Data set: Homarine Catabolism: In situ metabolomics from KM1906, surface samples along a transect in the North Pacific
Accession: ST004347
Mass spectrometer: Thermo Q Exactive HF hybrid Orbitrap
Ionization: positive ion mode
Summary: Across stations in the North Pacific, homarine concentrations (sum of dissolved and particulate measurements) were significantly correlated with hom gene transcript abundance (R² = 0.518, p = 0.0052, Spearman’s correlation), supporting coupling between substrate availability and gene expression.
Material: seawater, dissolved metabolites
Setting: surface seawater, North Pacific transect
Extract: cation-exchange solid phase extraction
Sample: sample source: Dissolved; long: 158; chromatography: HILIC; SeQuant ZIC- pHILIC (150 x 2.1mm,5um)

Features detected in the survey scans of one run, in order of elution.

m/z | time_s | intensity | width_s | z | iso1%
262.238 | 74 | 1.9e4 | 43 | - | -
394.353 | 74 | 1.5e4 | 7 | - | -
399.891 | 75 | 1.7e4 | 51 | - | -
382.878 | 75 | 1.6e4 | 25 | - | -
166.975 | 77 | 1.9e4 | 78 | - | -
199.170 | 78 | 2.9e4 | 169 | - | -
360.181 | 78 | 2.1e4 | 62 | - | -
249.185 | 78 | 1.7e4 | 9 | - | -
239.128 | 78 | 1.5e4 | 12 | - | -
141.114 | 79 | 7.3e4 | 50 | - | -
157.170 | 79 | 2.9e4 | 101 | - | -
478.866 | 79 | 2.1e4 | 53 | - | -
312.041 | 79 | 2.0e4 | 44 | - | -
401.888 | 79 | 1.8e4 | 58 | - | -
306.182 | 79 | 1.8e4 | 43 | - | -
180.102 | 79 | 1.5e4 | 9 | - | -
104.108 | 80 | 1.6e4 | 75 | - | -
172.097 | 80 | 1.6e4 | 29 | - | -
256.166 | 82 | 2.3e4 | 11 | - | -
340.349 | 82 | 1.5e4 | 12 | - | -
355.369 | 83 | 2.2e4 | 37 | - | -
150.027 | 84 | 2.4e4 | 10 | - | -
288.254 | 84 | 1.6e4 | 54 | - | -
702.215 | 84 | 2.5e4 | 8 | - | -
776.233 | 84 | 2.0e4 | 5 | - | -
438.380 | 84 | 1.8e4 | 83 | - | -
397.167 | 84 | 1.5e4 | 5 | - | -
142.142 | 84 | 1.5e4 | 11 | - | -
629.196 | 85 | 2.1e4 | 5 | - | -
371.102 | 85 | 2.1e4 | 6 | - | -
251.223 | 85 | 1.8e4 | 64 | - | -
139.112 | 85 | 1.5e4 | 7 | - | -
554.177 | 86 | 5.1e4 | 7 | 1 | 46
391.074 | 86 | 4.9e4 | 7 | - | -
480.158 | 86 | 4.1e4 | 6 | 1 | 36
463.132 | 86 | 2.4e4 | 5 | - | -
379.238 | 86 | 2.2e4 | 5 | - | -
703.216 | 86 | 1.9e4 | 4 | - | -
367.998 | 86 | 1.7e4 | 6 | - | -
389.113 | 87 | 3.3e4 | 9 | - | -
628.196 | 87 | 3.0e4 | 7 | - | -
407.270 | 87 | 2.4e4 | 6 | - | -
515.414 | 87 | 2.3e4 | 8 | - | -
223.064 | 88 | 3.0e4 | 8 | - | -
117.066 | 88 | 1.6e4 | 20 | - | -
297.083 | 89 | 2.2e4 | 8 | - | -
319.139 | 89 | 1.9e4 | 7 | - | -
208.170 | 90 | 2.2e4 | 21 | - | -
302.306 | 90 | 1.6e4 | 37 | - | -
473.266 | 91 | 3.3e4 | 10 | 1 | 37
488.302 | 91 | 2.7e4 | 7 | - | -
399.110 | 91 | 2.0e4 | 77 | - | -
281.139 | 91 | 1.9e4 | 9 | - | -
119.086 | 92 | 3.8e4 | 27 | - | -
223.097 | 94 | 6.3e4 | 13 | - | -
177.055 | 94 | 6.1e4 | 17 | - | -
404.207 | 94 | 1.9e4 | 8 | - | -
178.986 | 94 | 1.7e4 | 29 | - | -
322.187 | 94 | 1.6e4 | 7 | - | -
87.045 | 95 | 7.1e4 | 9 | - | -
171.138 | 95 | 4.4e4 | 12 | - | -
77.039 | 95 | 3.0e4 | 36 | - | -
185.154 | 95 | 2.6e4 | 11 | - | -
168.158 | 95 | 1.5e4 | 8 | - | -
205.144 | 96 | 7.5e4 | 8 | - | -
222.170 | 96 | 6.4e4 | 8 | - | -
227.103 | 96 | 3.9e4 | 7 | - | -
328.224 | 96 | 3.4e4 | 9 | - | -
199.133 | 96 | 3.4e4 | 19 | - | -
84.057 | 96 | 3.3e4 | 38 | - | -
287.179 | 96 | 2.9e4 | 14 | - | -
292.223 | 96 | 2.2e4 | 10 | - | -
249.185 | 96 | 1.8e4 | 8 | - | -
266.160 | 96 | 1.7e4 | 9 | - | -
330.265 | 96 | 1.7e4 | 5 | - | -
216.067 | 96 | 1.6e4 | 10 | - | -
283.166 | 96 | 1.6e4 | 8 | - | -
343.154 | 96 | 1.6e4 | 33 | - | -
313.997 | 97 | 5.2e4 | 20 | - | -
261.121 | 97 | 4.8e4 | 28 | - | -
335.979 | 97 | 4.1e4 | 64 | - | -
157.123 | 97 | 4.0e4 | 10 | - | -
318.028 | 97 | 4.0e4 | 82 | - | -
354.099 | 97 | 3.7e4 | 16 | - | -
250.165 | 97 | 3.2e4 | 12 | - | -
213.149 | 97 | 3.2e4 | 27 | - | -
258.207 | 97 | 2.4e4 | 16 | - | -
159.158 | 97 | 2.4e4 | 13 | - | -
250.201 | 97 | 1.6e4 | 10 | - | -
294.952 | 98 | 6.9e4 | 75 | - | -
235.155 | 98 | 6.7e4 | 8 | - | -
252.181 | 98 | 6.3e4 | 8 | - | -
195.138 | 98 | 5.2e4 | 14 | - | -
123.081 | 98 | 4.1e4 | 26 | - | -
316.189 | 98 | 4.0e4 | 8 | - | -
280.212 | 98 | 3.6e4 | 8 | - | -
197.154 | 98 | 3.3e4 | 11 | - | -
266.197 | 98 | 2.7e4 | 8 | - | -
258.054 | 98 | 2.1e4 | 10 | - | -
256.191 | 98 | 2.1e4 | 5 | - | -
